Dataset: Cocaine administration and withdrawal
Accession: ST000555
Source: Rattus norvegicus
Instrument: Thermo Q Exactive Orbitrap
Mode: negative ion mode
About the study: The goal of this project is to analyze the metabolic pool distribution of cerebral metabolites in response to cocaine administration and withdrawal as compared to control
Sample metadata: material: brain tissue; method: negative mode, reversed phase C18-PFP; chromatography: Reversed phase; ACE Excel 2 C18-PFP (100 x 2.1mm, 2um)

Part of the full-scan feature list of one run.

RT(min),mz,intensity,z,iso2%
2.21,839.2,4.8e4,1,16
2.21,635.4,4.1e4,1,29
2.21,241.1,9.3e4,1,5
2.25,356.1,2.7e5,1,-
2.29,249.1,2.4e5,1,-
2.29,499.0,5.7e4,1,7
2.29,176.0,8.0e4,1,3
2.30,423.2,4.6e4,1,16
2.32,194.1,3.6e5,1,2
2.38,122.0,4.3e4,-,-
2.39,389.2,4.6e4,1,8
2.40,444.1,5.1e4,1,-
2.42,269.1,4.8e4,1,-
2.46,224.0,1.1e5,-,-
2.46,192.0,4.7e4,1,-
2.47,261.1,9.3e4,1,5
2.54,202.1,1.2e5,1,-
2.58,309.1,4.7e4,1,10
2.61,414.2,2.5e5,1,5
2.64,389.1,3.6e5,1,9
2.68,225.2,6.1e4,-,-
2.68,422.1,5.3e4,1,-
2.69,424.1,4.9e4,1,9
2.70,236.1,1.1e5,1,-
2.73,446.1,8.7e4,1,7
2.74,414.1,3.3e5,1,4
2.74,814.8,7.3e4,1,14
2.75,187.0,1.3e5,1,7
2.77,400.2,3.9e5,1,5
2.77,800.9,8.7e4,1,10
2.90,421.1,7.4e4,1,18
2.90,894.3,6.0e4,-,-
2.90,471.2,5.7e4,1,20
2.90,622.2,5.3e4,1,21
2.91,198.0,4.7e6,1,-
2.91,200.0,1.5e6,1,1
2.91,396.9,9.8e5,1,-
2.91,398.8,7.1e5,1,16
2.91,821.0,1.1e5,1,-
2.91,419.1,9.4e4,1,-
2.91,818.9,8.6e4,1,-
2.91,618.2,7.2e4,1,-
2.91,620.2,6.8e4,1,-
2.91,823.0,6.4e4,1,26
2.91,474.2,4.1e4,1,14
2.92,396.2,1.7e5,-,-
2.92,302.2,4.9e4,1,-
2.93,371.1,1.5e5,1,5
2.93,736.1,1.4e5,1,-
2.93,738.0,5.2e4,1,20
2.94,360.1,4.6e5,1,-
2.94,245.1,3.4e5,1,2
2.94,605.9,1.5e5,1,-
2.94,362.1,1.5e5,1,3
2.94,491.0,8.0e4,1,8
2.94,537.1,5.9e4,1,23
2.94,783.2,5.4e4,1,20
2.94,443.9,4.5e4,-,-
2.95,607.9,5.8e4,1,-
2.95,720.9,1.9e5,1,-
2.95,723.0,1.1e5,1,27
3.00,735.9,5.0e4,1,-
3.02,255.1,7.2e5,1,2
3.02,750.9,3.2e5,1,17
3.02,375.2,6.0e4,1,-
3.02,773.1,4.2e4,1,-
3.02,528.3,4.3e4,1,6
3.08,970.3,4.1e4,-,-
3.09,265.1,1.2e5,1,7
3.10,293.1,6.1e4,1,8
3.11,666.7,4.0e4,-,-
3.13,226.1,1.0e5,1,-
3.13,228.0,4.7e4,-,-
3.14,242.0,9.2e5,1,-
3.14,244.0,9.1e5,1,1
3.14,486.8,2.4e5,1,-
3.14,488.8,1.4e5,1,4
3.14,484.8,1.3e5,-,-
3.14,486.1,8.8e4,-,-
3.14,509.0,7.9e4,1,-
3.14,507.0,4.6e4,1,-
3.14,511.0,4.3e4,1,10
3.14,752.0,4.2e4,1,-
3.15,754.0,4.8e4,1,-
3.15,528.2,1.2e5,1,4
3.28,337.1,9.4e4,1,4
3.46,952.2,5.5e4,1,-
3.46,866.7,4.5e4,1,-
3.47,895.7,2.6e5,1,2
3.47,596.5,6.1e4,1,-
3.47,937.4,4.5e4,1,11
3.47,936.6,4.4e4,-,-
3.48,894.3,4.2e4,-,-
3.49,329.3,5.1e4,1,8
3.52,723.3,2.0e5,1,-
3.52,578.5,6.0e4,1,-
3.53,964.5,6.1e4,1,-
3.54,774.1,9.0e4,-,-
3.62,451.4,1.3e5,1,5
3.62,513.1,9.0e4,1,10
